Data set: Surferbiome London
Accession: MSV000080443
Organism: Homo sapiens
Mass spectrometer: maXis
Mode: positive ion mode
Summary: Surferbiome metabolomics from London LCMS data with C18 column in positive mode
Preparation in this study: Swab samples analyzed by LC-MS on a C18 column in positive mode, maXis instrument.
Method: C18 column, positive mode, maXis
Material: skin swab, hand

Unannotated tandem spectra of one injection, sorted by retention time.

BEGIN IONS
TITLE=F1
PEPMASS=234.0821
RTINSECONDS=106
106.033 37
125.094 40
135.078 45
143.048 43
153.019 33
153.871 39
179.086 41
203.961 52
210.987 35
211.059 35
214.845 41
222.078 33
228.048 33
234.081 100
END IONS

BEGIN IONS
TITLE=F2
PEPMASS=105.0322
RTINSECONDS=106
82.619 26
82.826 27
105.032 100
END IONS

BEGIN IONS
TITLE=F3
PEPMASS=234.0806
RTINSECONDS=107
105.037 69
129.058 47
135.121 52
139.965 78
155.002 57
155.069 55
157.085 57
175.078 47
175.146 46
188.157 61
203.028 58
213.056 63
215.022 53
234.081 100
END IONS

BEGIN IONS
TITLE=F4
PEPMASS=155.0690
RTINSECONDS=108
84.055 28
88.021 29
93.086 31
95.084 55
100.930 28
109.066 30
110.058 26
111.040 31
113.962 28
136.938 28
137.024 29
137.064 34
137.096 55
155.067 100
END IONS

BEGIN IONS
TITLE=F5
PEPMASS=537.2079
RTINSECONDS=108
136.070 9
221.078 9
225.108 35
225.152 10
227.121 10
237.118 11
323.185 10
329.130 11
337.105 100
338.110 39
345.140 10
365.134 21
449.106 10
521.227 10
END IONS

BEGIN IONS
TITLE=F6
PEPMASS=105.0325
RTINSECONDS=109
103.054 9
105.032 100
END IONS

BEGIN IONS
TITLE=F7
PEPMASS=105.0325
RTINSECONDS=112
96.057 21
105.033 100
END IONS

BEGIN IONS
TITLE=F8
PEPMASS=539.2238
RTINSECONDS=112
149.058 6
199.057 11
221.066 6
225.110 18
311.170 6
337.106 100
337.195 6
338.112 26
338.145 11
340.118 6
352.308 7
365.134 13
441.121 6
451.110 7
END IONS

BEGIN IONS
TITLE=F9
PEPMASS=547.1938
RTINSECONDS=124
139.042 4
157.053 4
233.079 20
243.084 4
251.127 4
275.727 4
332.147 4
337.105 100
338.108 37
339.112 6
343.156 4
350.099 4
403.084 4
527.001 4
END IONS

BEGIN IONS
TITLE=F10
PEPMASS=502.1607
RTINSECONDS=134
153.019 21
160.991 21
187.130 21
197.081 21
199.098 24
219.175 21
241.179 21
283.152 39
317.084 27
339.224 22
369.119 33
499.304 21
500.292 21
502.163 100
END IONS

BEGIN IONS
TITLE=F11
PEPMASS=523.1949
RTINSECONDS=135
133.049 6
199.129 5
209.078 13
210.088 5
227.160 6
244.126 7
251.127 7
269.058 5
283.152 8
304.137 5
309.117 5
337.106 100
338.109 25
339.106 5
END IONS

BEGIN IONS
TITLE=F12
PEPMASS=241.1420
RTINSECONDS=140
86.095 17
87.042 19
111.041 23
119.085 14
135.084 17
148.070 13
150.099 14
155.107 15
163.076 20
169.083 17
174.970 13
207.137 19
225.146 15
241.142 100
END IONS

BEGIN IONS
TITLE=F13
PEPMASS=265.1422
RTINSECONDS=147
99.046 16
119.084 16
121.065 18
125.061 22
155.109 18
159.075 17
171.103 17
189.126 17
205.091 20
207.133 18
209.077 19
209.108 17
229.144 23
265.145 100
END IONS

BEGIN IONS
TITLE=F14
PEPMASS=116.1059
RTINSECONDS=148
88.079 9
97.081 7
116.106 100
END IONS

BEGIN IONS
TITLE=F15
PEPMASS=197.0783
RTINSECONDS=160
110.033 9
117.041 10
123.081 9
137.089 9
137.134 10
145.019 10
151.099 10
165.050 9
168.139 9
179.104 18
181.084 20
186.957 9
193.074 9
197.079 100
END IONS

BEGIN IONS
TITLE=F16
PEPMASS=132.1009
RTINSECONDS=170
76.021 10
86.095 63
87.098 8
95.080 13
103.052 12
113.965 12
132.102 100
END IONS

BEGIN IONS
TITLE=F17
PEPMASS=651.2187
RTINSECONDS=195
307.152 5
309.168 4
321.209 4
323.153 4
335.182 22
336.189 6
337.105 100
338.110 19
341.155 3
351.210 3
367.214 3
381.184 3
509.323 3
519.231 3
END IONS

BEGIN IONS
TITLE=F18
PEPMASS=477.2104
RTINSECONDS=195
107.050 81
187.111 44
191.079 55
195.099 50
213.108 44
233.118 45
235.088 70
237.088 73
257.103 52
267.162 100
279.132 79
280.138 63
297.152 76
458.260 44
END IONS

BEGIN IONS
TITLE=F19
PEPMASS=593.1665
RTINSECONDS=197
123.044 41
151.037 100
181.048 63
233.073 34
279.121 31
289.071 71
291.094 53
303.088 32
307.158 45
325.196 37
337.103 32
441.117 68
442.120 31
593.166 59
END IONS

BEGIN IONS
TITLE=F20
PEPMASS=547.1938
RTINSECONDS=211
139.084 4
149.068 4
151.102 4
155.105 7
233.081 25
234.082 4
249.128 4
332.075 4
334.212 4
337.104 100
338.107 34
372.182 4
500.697 4
544.229 5
END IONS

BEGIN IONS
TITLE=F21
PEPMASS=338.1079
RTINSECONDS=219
149.099 12
159.082 10
160.812 11
171.792 11
189.123 10
201.044 11
219.823 10
259.153 12
317.116 14
319.164 13
321.200 10
322.204 11
336.184 20
338.108 100
END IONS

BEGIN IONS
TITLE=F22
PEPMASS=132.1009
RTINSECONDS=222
77.048 7
86.097 23
88.873 8
105.067 12
108.869 11
109.037 14
114.967 9
118.076 8
132.102 100
END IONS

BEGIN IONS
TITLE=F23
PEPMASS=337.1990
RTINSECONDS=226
85.066 7
120.087 7
137.099 6
161.021 7
165.083 6
257.719 6
259.175 6
265.065 6
308.318 6
320.194 7
334.368 6
335.178 18
335.225 10
337.199 100
END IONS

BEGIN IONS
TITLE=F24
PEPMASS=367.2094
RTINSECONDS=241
109.066 11
127.125 11
155.104 11
159.075 14
167.104 11
173.161 10
193.123 11
233.092 10
333.205 15
349.237 11
359.693 10
365.136 63
365.197 41
367.207 100
END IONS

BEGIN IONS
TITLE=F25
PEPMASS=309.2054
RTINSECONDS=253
100.083 44
111.076 42
118.896 54
123.079 85
141.094 72
175.073 64
211.175 62
228.165 58
263.207 43
270.962 42
275.203 51
291.196 100
293.214 68
309.210 81
END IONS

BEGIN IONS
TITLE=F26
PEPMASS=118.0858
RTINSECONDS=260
118.085 100
118.119 23
118.337 7
118.504 6
END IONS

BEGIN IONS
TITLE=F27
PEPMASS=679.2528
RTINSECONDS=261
93.071 10
177.114 10
193.122 11
333.189 11
335.211 9
337.108 60
338.114 12
343.724 9
351.177 12
365.137 100
365.196 9
366.139 31
366.201 12
422.236 10
END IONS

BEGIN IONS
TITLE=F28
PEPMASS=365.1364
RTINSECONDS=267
117.093 5
130.060 5
135.084 5
163.073 7
173.132 5
203.127 5
217.152 6
223.134 5
236.167 5
301.215 5
329.229 6
347.663 5
363.223 7
365.138 100
END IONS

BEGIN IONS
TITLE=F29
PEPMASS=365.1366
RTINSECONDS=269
95.084 9
121.107 11
149.100 8
151.095 8
209.077 8
231.126 8
238.129 9
255.089 10
275.793 9
325.074 8
347.230 11
349.199 9
363.220 11
365.137 100
END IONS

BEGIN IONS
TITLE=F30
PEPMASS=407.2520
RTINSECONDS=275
109.064 26
139.050 45
145.100 20
230.154 20
295.227 27
333.203 23
353.237 20
369.226 28
371.242 20
387.234 46
388.237 23
405.225 45
405.260 32
407.251 100
END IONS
